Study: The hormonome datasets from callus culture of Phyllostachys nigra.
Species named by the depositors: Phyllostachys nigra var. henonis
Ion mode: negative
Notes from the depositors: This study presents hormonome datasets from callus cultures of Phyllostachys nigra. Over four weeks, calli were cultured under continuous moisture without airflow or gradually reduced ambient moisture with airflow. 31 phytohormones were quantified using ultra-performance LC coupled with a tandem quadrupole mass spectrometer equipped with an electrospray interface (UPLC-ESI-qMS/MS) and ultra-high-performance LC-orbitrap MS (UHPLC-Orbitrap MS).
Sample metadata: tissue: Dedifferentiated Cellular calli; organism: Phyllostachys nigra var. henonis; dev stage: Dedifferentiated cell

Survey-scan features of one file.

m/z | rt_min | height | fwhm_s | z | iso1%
291.053 | 6.08 | 1.9e3 | 4 | - | -
291.008 | 6.09 | 1.5e3 | 5 | - | -
289.112 | 6.13 | 4.0e3 | 5 | - | -
291.091 | 6.14 | 1.6e5 | 5 | - | -
289.024 | 6.14 | 2.2e3 | 3 | - | -
291.182 | 6.16 | 1.2e5 | 4 | - | -
289.166 | 6.17 | 2.2e6 | 3 | - | -
291.172 | 6.17 | 4.0e4 | 3 | - | -
291.073 | 6.31 | 2.9e3 | 6 | - | -
289.153 | 6.33 | 2.3e3 | 2 | - | -
291.164 | 6.33 | 5.7e3 | 3 | - | -
291.063 | 6.33 | 4.3e3 | 5 | - | -
291.128 | 6.35 | 1.1e4 | 8 | - | -
290.988 | 6.35 | 1.9e3 | 7 | - | -
289.113 | 6.37 | 2.2e5 | 4 | - | -
291.117 | 6.38 | 2.6e3 | 4 | - | -
289.050 | 6.40 | 2.6e3 | 4 | - | -
291.181 | 6.41 | 1.2e5 | 7 | - | -
289.187 | 6.42 | 3.1e3 | 2 | - | -
289.120 | 6.44 | 1.8e4 | 6 | - | -
289.084 | 6.44 | 7.4e3 | 11 | - | -
291.098 | 6.44 | 1.6e5 | 5 | - | -
291.108 | 6.44 | 6.1e4 | 6 | - | -
291.091 | 6.47 | 7.5e5 | 5 | - | -
289.166 | 6.47 | 1.7e6 | 6 | - | -
289.130 | 6.48 | 2.2e5 | 5 | - | -
291.161 | 6.51 | 2.4e3 | 25 | - | -
290.988 | 6.51 | 1.5e3 | 3 | - | -
291.123 | 6.52 | 1.3e3 | 4 | - | -
289.104 | 6.54 | 3.0e3 | 5 | - | -
290.988 | 6.59 | 1.5e3 | 3 | - | -
289.140 | 6.60 | 3.3e3 | 2 | - | -
291.123 | 6.60 | 1.3e3 | 3 | - | -
291.172 | 6.63 | 1.9e4 | 7 | - | -
289.166 | 6.63 | 1.2e6 | 7 | - | -
289.076 | 6.66 | 1.0e4 | 6 | - | -
289.179 | 6.66 | 6.1e3 | 7 | - | -
289.130 | 6.70 | 2.4e5 | 6 | - | -
291.182 | 6.70 | 1.1e5 | 9 | - | -
291.091 | 6.71 | 8.2e4 | 13 | - | -
291.118 | 6.75 | 3.5e3 | 4 | - | -
289.049 | 6.76 | 1.5e3 | 3 | - | -
291.126 | 6.79 | 1.6e3 | 3 | - | -
289.121 | 6.86 | 1.8e4 | 6 | - | -
291.096 | 6.88 | 6.4e5 | 5 | - | -
289.130 | 6.89 | 2.8e5 | 5 | - | -
289.202 | 6.91 | 2.1e3 | 3 | - | -
289.084 | 6.92 | 1.5e4 | 6 | - | -
291.127 | 6.94 | 2.5e3 | 5 | - | -
291.160 | 6.94 | 1.6e3 | 4 | - | -
290.988 | 6.95 | 1.6e3 | 11 | - | -
289.105 | 6.96 | 7.2e3 | 5 | - | -
291.162 | 6.96 | 1.7e3 | 2 | - | -
289.031 | 6.97 | 2.4e3 | 3 | - | -
291.196 | 6.99 | 2.1e3 | 16 | - | -
290.988 | 7.01 | 1.6e3 | 5 | - | -
291.124 | 7.03 | 1.4e3 | 4 | - | -
291.072 | 7.04 | 4.8e3 | 9 | - | -
291.172 | 7.05 | 3.0e4 | 6 | - | -
289.166 | 7.06 | 1.7e6 | 7 | - | -
291.123 | 7.09 | 1.6e3 | 5 | - | -
291.036 | 7.10 | 1.6e3 | 3 | - | -
289.092 | 7.11 | 6.9e5 | 5 | - | -
289.113 | 7.15 | 3.8e3 | 4 | - | -
289.084 | 7.18 | 1.8e4 | 6 | - | -
291.091 | 7.20 | 1.3e5 | 8 | - | -
291.181 | 7.20 | 1.2e5 | 12 | - | -
291.145 | 7.22 | 2.4e5 | 6 | - | -
289.166 | 7.26 | 3.3e6 | 5 | - | -
291.171 | 7.27 | 5.3e4 | 5 | - | -
289.202 | 7.30 | 3.2e3 | 2 | - | -
291.127 | 7.30 | 2.4e3 | 12 | - | -
291.052 | 7.31 | 2.7e3 | 17 | - | -
291.196 | 7.33 | 1.9e3 | 18 | - | -
289.068 | 7.34 | 6.9e3 | 5 | - | -
291.160 | 7.35 | 2.1e3 | 10 | - | -
289.083 | 7.35 | 3.6e4 | 5 | - | -
289.120 | 7.38 | 1.4e4 | 4 | - | -
289.075 | 7.39 | 4.1e3 | 6 | - | -
291.099 | 7.39 | 2.2e5 | 4 | - | -
289.062 | 7.41 | 1.2e4 | 27 | - | -
291.125 | 7.47 | 1.4e3 | 3 | - | -
289.049 | 7.47 | 1.3e3 | 3 | - | -
291.161 | 7.48 | 1.9e3 | 3 | - | -
137.044 | 7.54 | 9.9e3 | 4 | - | -
137.049 | 7.55 | 4.0e3 | 4 | - | -
137.052 | 7.55 | 2.8e3 | 5 | - | -
137.061 | 7.55 | 2.6e3 | 17 | - | -
140.986 | 7.56 | 3.1e4 | 3 | - | -
141.092 | 7.56 | 1.1e4 | 7 | - | -
141.056 | 7.57 | 2.1e4 | 17 | - | -
141.019 | 7.58 | 2.0e4 | 71 | - | -
137.036 | 7.62 | 3.3e3 | 18 | - | -
141.017 | 7.63 | 4.1e4 | 69 | - | -
140.986 | 7.63 | 3.9e4 | 2 | - | -
136.991 | 7.64 | 2.0e3 | 8 | - | -
137.097 | 7.64 | 7.5e2 | 5 | - | -
137.020 | 7.67 | 1.3e4 | 6 | - | -
136.991 | 7.68 | 1.9e3 | 2 | - | -
137.044 | 7.73 | 2.7e3 | 9 | - | -
140.986 | 7.73 | 3.6e4 | 2 | - | -
141.031 | 7.76 | 4.0e3 | 8 | - | -
140.994 | 7.76 | 6.1e2 | 3 | - | -
136.991 | 7.78 | 2.2e3 | 6 | - | -
137.097 | 7.78 | 1.1e3 | 6 | - | -
137.061 | 7.82 | 3.0e3 | 3 | - | -
140.986 | 7.83 | 4.0e4 | 3 | - | -
141.023 | 7.86 | 6.5e2 | 3 | - | -
137.004 | 7.87 | 2.2e3 | 17 | - | -
137.061 | 7.89 | 3.9e3 | 5 | - | -
137.036 | 7.89 | 3.5e3 | 5 | - | -
141.050 | 7.90 | 1.8e4 | 7 | - | -
137.036 | 7.93 | 3.7e3 | 3 | - | -
137.044 | 7.94 | 1.7e3 | 12 | - | -
136.999 | 7.95 | 1.2e3 | 27 | - | -
136.974 | 7.95 | 9.0e2 | 4 | - | -
140.986 | 7.98 | 3.5e4 | 8 | - | -
137.036 | 7.99 | 3.4e3 | 6 | - | -
136.991 | 8.00 | 2.5e3 | 16 | - | -
141.050 | 8.03 | 8.6e5 | 6 | - | -
137.061 | 8.04 | 8.8e3 | 6 | - | -
136.999 | 8.04 | 1.1e3 | 6 | - | -
137.029 | 8.08 | 8.9e2 | 2 | - | -
137.019 | 8.09 | 1.6e3 | 3 | - | -
137.029 | 8.09 | 1.5e3 | 5 | - | -
137.024 | 8.12 | 2.5e5 | 11 | - | -
140.986 | 8.13 | 3.4e4 | 4 | - | -
140.986 | 8.18 | 4.2e4 | 4 | - | -
141.092 | 8.18 | 1.5e4 | 17 | - | -
136.999 | 8.18 | 1.3e3 | 9 | - | -
140.994 | 8.20 | 7.2e2 | 5 | - | -
140.986 | 8.23 | 3.5e4 | 5 | - | -
137.097 | 8.23 | 1.8e3 | 5 | - | -
137.044 | 8.24 | 1.6e3 | 6 | - | -
137.036 | 8.27 | 3.5e3 | 11 | - | -
141.050 | 8.27 | 2.0e4 | 8 | - | -
137.097 | 8.28 | 2.6e3 | 5 | - | -
140.986 | 8.36 | 2.6e4 | 2 | - | -
141.056 | 8.38 | 2.9e4 | 6 | - | -
140.986 | 8.41 | 3.7e4 | 2 | - | -
141.002 | 8.41 | 7.0e3 | 7 | - | -
136.999 | 8.43 | 1.4e3 | 21 | - | -
136.991 | 8.44 | 2.0e3 | 18 | - | -
140.986 | 8.45 | 3.8e4 | 2 | - | -
137.052 | 8.50 | 1.3e3 | 2 | - | -
137.049 | 8.50 | 1.4e3 | 7 | - | -
137.036 | 8.54 | 2.8e3 | 5 | - | -
140.986 | 8.55 | 4.0e4 | 2 | - | -
141.056 | 8.55 | 9.8e3 | 4 | - | -
137.097 | 8.57 | 1.4e3 | 5 | - | -
137.004 | 8.61 | 1.4e3 | 20 | - | -
141.092 | 8.62 | 1.6e4 | 7 | - | -
141.038 | 8.62 | 4.9e3 | 6 | - | -
141.050 | 8.62 | 4.8e3 | 2 | - | -
140.994 | 8.64 | 8.9e2 | 3 | - | -
137.036 | 8.65 | 3.2e3 | 7 | - | -
141.050 | 8.65 | 5.4e3 | 3 | - | -
140.986 | 8.67 | 3.8e4 | 3 | - | -
347.162 | 8.72 | 7.8e4 | 3 | - | -
347.118 | 8.74 | 2.1e4 | 4 | - | -
347.172 | 8.80 | 2.1e5 | 5 | - | -
349.224 | 8.81 | 3.5e4 | 9 | - | -
349.187 | 8.82 | 1.2e5 | 5 | - | -
349.105 | 8.82 | 2.8e4 | 8 | - | -
349.177 | 8.83 | 2.5e4 | 4 | - | -
347.162 | 8.86 | 5.4e4 | 4 | - | -
349.151 | 8.87 | 3.9e5 | 15 | - | -
347.079 | 8.95 | 3.5e3 | 6 | - | -
347.227 | 8.95 | 2.6e3 | 4 | - | -
347.066 | 8.96 | 1.7e3 | 3 | - | -
347.099 | 8.98 | 6.1e3 | 11 | - | -
347.190 | 9.04 | 3.2e4 | 5 | - | -
347.155 | 9.06 | 6.8e3 | 4 | - | -
349.163 | 9.06 | 1.8e6 | 4 | - | -
349.224 | 9.09 | 5.3e4 | 6 | - | -
347.117 | 9.09 | 6.1e3 | 6 | - | -
347.227 | 9.09 | 5.4e3 | 4 | - | -
347.055 | 9.09 | 1.1e3 | 2 | - | -
347.198 | 9.15 | 2.4e3 | 3 | - | -
349.070 | 9.15 | 1.5e3 | 3 | - | -
347.079 | 9.15 | 1.9e3 | 3 | - | -
349.094 | 9.21 | 2.9e5 | 5 | - | -
347.226 | 9.22 | 6.0e3 | 6 | - | -
349.187 | 9.22 | 3.2e5 | 6 | - | -
347.163 | 9.26 | 5.6e3 | 4 | - | -
347.079 | 9.26 | 2.9e3 | 6 | - | -
346.962 | 9.27 | 6.2e3 | 4 | - | -
347.007 | 9.28 | 1.8e3 | 4 | - | -
347.146 | 9.30 | 5.3e3 | 12 | - | -
349.070 | 9.34 | 1.3e3 | 2 | - | -
347.198 | 9.34 | 4.0e3 | 8 | - | -
349.178 | 9.38 | 4.9e3 | 12 | - | -
349.094 | 9.38 | 1.7e4 | 5 | - | -
347.126 | 9.40 | 1.8e5 | 9 | - | -
347.135 | 9.42 | 4.5e5 | 4 | - | -
349.141 | 9.42 | 2.3e4 | 6 | - | -
349.214 | 9.47 | 1.9e3 | 9 | - | -
179.083 | 9.56 | 1.9e3 | 7 | - | -
179.088 | 9.64 | 5.3e4 | 5 | - | -
174.049 | 9.65 | 1.5e3 | 22 | - | -
179.014 | 9.68 | 2.3e4 | 70 | - | -
179.119 | 9.71 | 1.2e4 | 5 | - | -
179.108 | 9.71 | 1.6e3 | 21 | - | -
174.122 | 9.73 | 6.6e2 | 4 | - | -
179.091 | 9.75 | 2.1e3 | 4 | - | -
179.083 | 9.76 | 1.3e3 | 5 | - | -
174.020 | 9.78 | 1.7e3 | 30 | - | -
179.046 | 9.80 | 2.6e3 | 17 | - | -
174.085 | 9.84 | 9.1e4 | 5 | - | -
174.122 | 9.89 | 8.8e3 | 5 | - | -
174.097 | 9.91 | 1.5e3 | 7 | - | -
179.056 | 9.93 | 5.6e3 | 119 | - | -
174.122 | 10.02 | 1.1e3 | 4 | - | -
179.083 | 10.05 | 1.6e3 | 15 | - | -
179.035 | 10.08 | 1.5e5 | 8 | - | -
179.048 | 10.12 | 4.3e4 | 5 | - | -
174.085 | 10.12 | 2.7e4 | 8 | - | -
174.020 | 10.16 | 1.8e3 | 15 | - | -
179.002 | 10.19 | 2.5e3 | 5 | - | -
179.010 | 10.20 | 1.1e4 | 112 | - | -
178.994 | 10.20 | 4.8e3 | 114 | - | -
173.995 | 10.24 | 7.0e2 | 2 | - | -
179.119 | 10.28 | 2.0e4 | 5 | - | -
174.097 | 10.30 | 2.3e3 | 9 | - | -
179.049 | 10.31 | 4.0e3 | 2 | - | -
179.108 | 10.35 | 1.4e3 | 8 | - | -
174.122 | 10.40 | 6.2e3 | 5 | - | -
179.072 | 10.43 | 4.0e4 | 8 | - | -
179.079 | 10.57 | 2.3e3 | 2 | - | -
179.088 | 10.61 | 5.5e5 | 6 | - | -
174.085 | 10.64 | 5.0e4 | 6 | - | -
174.110 | 10.68 | 1.4e3 | 6 | - | -
174.056 | 10.73 | 1.1e4 | 8 | - | -
178.978 | 10.77 | 2.1e4 | 15 | - | -
178.999 | 10.78 | 4.1e3 | 119 | - | -
174.049 | 10.82 | 1.3e3 | 9 | - | -
179.075 | 10.83 | 1.2e3 | 5 | - | -
179.087 | 10.99 | 1.3e3 | 5 | - | -
174.110 | 11.01 | 3.0e3 | 4 | - | -
179.071 | 11.02 | 4.1e5 | 8 | - | -
174.122 | 11.05 | 1.9e4 | 6 | - | -
179.081 | 11.05 | 1.7e3 | 3 | - | -
179.082 | 11.10 | 1.0e3 | 5 | - | -
174.085 | 11.10 | 2.4e4 | 10 | - | -
174.049 | 11.18 | 1.5e3 | 10 | - | -
173.995 | 11.18 | 9.9e2 | 4 | - | -
174.077 | 11.19 | 3.3e3 | 6 | - | -
179.071 | 11.22 | 3.8e5 | 6 | - | -
174.122 | 11.23 | 2.2e4 | 11 | - | -
178.978 | 11.25 | 2.0e4 | 30 | - | -
179.082 | 11.28 | 9.9e2 | 7 | - | -
179.027 | 11.35 | 3.6e3 | 3 | - | -
179.042 | 11.37 | 4.8e3 | 3 | - | -
179.035 | 11.39 | 1.0e6 | 6 | - | -
179.061 | 11.42 | 1.2e3 | 2 | - | -
179.108 | 11.47 | 1.5e3 | 5 | - | -
174.020 | 11.47 | 1.2e3 | 3 | - | -
263.140 | 11.53 | 1.4e3 | 4 | - | -
269.060 | 11.57 | 2.3e3 | 4 | - | -
263.042 | 11.60 | 1.4e3 | 3 | - | -
269.212 | 11.62 | 6.7e3 | 179 | - | -
269.249 | 11.62 | 1.7e3 | 9 | - | -
263.093 | 11.66 | 2.8e4 | 7 | - | -
269.006 | 11.70 | 1.2e3 | 3 | - | -
263.042 | 11.70 | 1.4e3 | 6 | - | -
269.025 | 11.70 | 6.9e2 | 2 | - | -
268.999 | 11.71 | 1.1e3 | 3 | - | -
269.115 | 11.77 | 2.6e3 | 6 | - | -
263.139 | 11.78 | 6.7e3 | 6 | - | -
269.249 | 11.80 | 1.8e3 | 7 | - | -
269.059 | 11.83 | 2.6e3 | 6 | - | -
269.067 | 11.87 | 3.0e3 | 18 | - | -
269.115 | 11.89 | 1.5e3 | 7 | - | -
269.006 | 11.94 | 1.3e3 | 2 | - | -
269.124 | 11.96 | 2.1e3 | 8 | - | -
269.159 | 11.99 | 1.5e3 | 3 | - | -
269.114 | 12.04 | 1.4e3 | 3 | - | -
269.167 | 12.07 | 9.5e3 | 5 | - | -
263.050 | 12.08 | 1.3e3 | 3 | - | -
269.249 | 12.09 | 1.9e3 | 9 | - | -
269.078 | 12.12 | 1.8e3 | 2 | - | -
269.115 | 12.13 | 4.7e3 | 8 | - | -
269.094 | 12.14 | 7.6e3 | 5 | - | -
263.129 | 12.14 | 6.9e4 | 5 | - | -
263.113 | 12.18 | 1.6e4 | 5 | - | -
269.103 | 12.19 | 2.4e5 | 5 | - | -
263.140 | 12.20 | 3.0e3 | 6 | - | -
269.249 | 12.25 | 1.7e3 | 7 | - | -
269.176 | 12.29 | 1.7e4 | 5 | - | -
269.088 | 12.29 | 6.0e3 | 14 | - | -
269.123 | 12.31 | 5.7e3 | 5 | - | -
263.150 | 12.33 | 6.6e4 | 5 | - | -
269.059 | 12.35 | 2.4e3 | 5 | - | -
263.035 | 12.37 | 1.6e3 | 3 | - | -
269.093 | 12.39 | 4.4e4 | 5 | - | -
262.976 | 12.40 | 2.4e3 | 14 | - | -
269.159 | 12.43 | 2.5e4 | 4 | - | -
263.104 | 12.46 | 1.0e6 | 5 | - | -
269.150 | 12.49 | 1.0e4 | 5 | - | -
263.139 | 12.49 | 7.4e3 | 4 | - | -
269.067 | 12.53 | 2.7e3 | 19 | - | -
269.005 | 12.54 | 8.8e2 | 2 | - | -
269.059 | 12.55 | 1.8e3 | 7 | - | -
263.093 | 12.60 | 3.9e5 | 5 | - | -
269.124 | 12.63 | 1.5e3 | 3 | - | -
263.069 | 12.69 | 2.9e3 | 8 | - | -
269.059 | 12.71 | 2.3e3 | 4 | - | -
269.150 | 12.78 | 1.0e4 | 9 | - | -
263.150 | 12.79 | 8.1e3 | 6 | - | -
263.041 | 12.85 | 1.3e3 | 2 | - | -
269.115 | 12.85 | 1.3e3 | 2 | - | -
263.129 | 12.87 | 5.2e4 | 4 | - | -
263.140 | 12.90 | 2.8e3 | 5 | - | -
263.177 | 12.90 | 2.1e3 | 4 | - | -
269.176 | 12.91 | 6.3e4 | 5 | - | -
269.060 | 12.94 | 2.4e3 | 4 | - | -
269.159 | 12.94 | 1.8e3 | 6 | - | -
269.130 | 12.96 | 8.2e3 | 4 | - | -
269.103 | 12.98 | 5.2e4 | 6 | - | -
263.150 | 12.99 | 7.9e3 | 5 | - | -
269.140 | 13.00 | 2.0e5 | 6 | - | -
262.976 | 13.01 | 1.4e3 | 5 | - | -
263.177 | 13.03 | 2.8e3 | 5 | - | -
269.166 | 13.07 | 1.1e6 | 4 | - | -
262.976 | 13.08 | 9.2e2 | 3 | - | -
263.068 | 13.09 | 2.3e3 | 15 | - | -
269.175 | 13.12 | 4.3e4 | 8 | - | -
263.129 | 13.13 | 5.4e5 | 5 | - | -
269.115 | 13.15 | 1.4e3 | 3 | - | -
269.046 | 13.16 | 3.1e3 | 5 | - | -
269.025 | 13.17 | 2.5e3 | 5 | - | -
269.249 | 13.17 | 1.4e3 | 2 | - | -
263.025 | 13.19 | 3.8e3 | 6 | - | -
263.140 | 13.20 | 1.4e3 | 3 | - | -
269.140 | 13.21 | 2.0e5 | 6 | - | -
269.059 | 13.24 | 1.3e3 | 4 | - | -
262.976 | 13.28 | 1.5e3 | 3 | - | -
268.999 | 13.28 | 5.7e4 | 5 | - | -
263.041 | 13.30 | 2.3e3 | 3 | - | -
269.123 | 13.31 | 4.3e3 | 8 | - | -
263.035 | 13.31 | 1.3e3 | 5 | - | -
269.067 | 13.34 | 2.7e3 | 15 | - | -
262.976 | 13.36 | 1.3e3 | 3 | - | -
269.176 | 13.37 | 3.1e4 | 5 | - | -
263.069 | 13.40 | 2.1e3 | 16 | - | -
269.159 | 13.41 | 3.2e4 | 6 | - | -
269.249 | 13.45 | 1.5e3 | 6 | - | -
269.082 | 13.45 | 1.3e3 | 2 | - | -
263.140 | 13.47 | 1.7e3 | 4 | - | -
269.006 | 13.47 | 1.0e3 | 3 | - | -
269.124 | 13.50 | 1.6e3 | 4 | - | -
268.999 | 13.54 | 2.4e4 | 5 | - | -
269.080 | 13.57 | 3.6e3 | 6 | - | -
269.151 | 13.59 | 2.7e3 | 5 | - | -
269.249 | 13.65 | 1.6e3 | 8 | - | -
269.115 | 13.69 | 3.7e3 | 11 | - | -
269.123 | 13.70 | 2.0e3 | 9 | - | -
262.988 | 13.71 | 1.2e4 | 5 | - | -
263.149 | 13.76 | 4.1e3 | 8 | - | -
263.035 | 13.77 | 1.4e3 | 9 | - | -
268.998 | 13.77 | 1.8e3 | 8 | - | -
269.005 | 13.79 | 1.3e3 | 6 | - | -
269.159 | 13.82 | 1.3e3 | 9 | - | -
269.249 | 13.82 | 9.8e2 | 2 | - | -
263.140 | 13.83 | 1.9e3 | 15 | - | -
269.082 | 13.86 | 3.7e4 | 5 | - | -
269.176 | 13.87 | 2.8e4 | 10 | - | -
263.056 | 13.89 | 2.9e3 | 15 | - | -
269.123 | 13.96 | 2.6e3 | 10 | - | -
269.159 | 13.97 | 1.1e3 | 3 | - | -
269.115 | 13.98 | 2.9e3 | 14 | - | -
269.059 | 13.99 | 2.8e3 | 5 | - | -
269.249 | 14.08 | 1.3e3 | 8 | - | -
263.140 | 14.08 | 2.5e3 | 6 | - | -
268.999 | 14.09 | 1.1e4 | 6 | - | -
263.068 | 14.12 | 1.5e3 | 11 | - | -
263.087 | 14.13 | 1.8e3 | 4 | - | -
269.124 | 14.13 | 2.1e3 | 3 | - | -
269.159 | 14.15 | 2.0e3 | 3 | - | -
269.124 | 14.18 | 1.5e3 | 3 | - | -
269.249 | 14.19 | 1.2e3 | 5 | - | -
263.069 | 14.21 | 1.1e3 | 8 | - | -
269.006 | 14.21 | 1.7e3 | 2 | - | -
263.113 | 14.24 | 2.0e3 | 13 | - | -
269.151 | 14.25 | 1.4e3 | 6 | - | -
269.176 | 14.28 | 2.5e5 | 6 | - | -
263.104 | 14.33 | 2.0e4 | 7 | - | -
269.017 | 14.35 | 1.9e3 | 5 | - | -
269.249 | 14.35 | 1.1e3 | 3 | - | -
269.040 | 14.37 | 7.4e2 | 2 | - | -
269.129 | 14.38 | 1.2e3 | 2 | - | -
269.067 | 14.39 | 2.7e3 | 15 | - | -
263.113 | 14.40 | 2.5e3 | 7 | - | -
269.130 | 14.42 | 1.6e3 | 3 | - | -
269.059 | 14.43 | 1.1e3 | 2 | - | -
263.006 | 14.44 | 2.6e4 | 5 | - | -
268.999 | 14.45 | 2.4e3 | 8 | - | -
263.140 | 14.45 | 5.0e3 | 5 | - | -
269.123 | 14.46 | 2.0e3 | 3 | - | -
263.041 | 14.47 | 1.3e3 | 3 | - | -
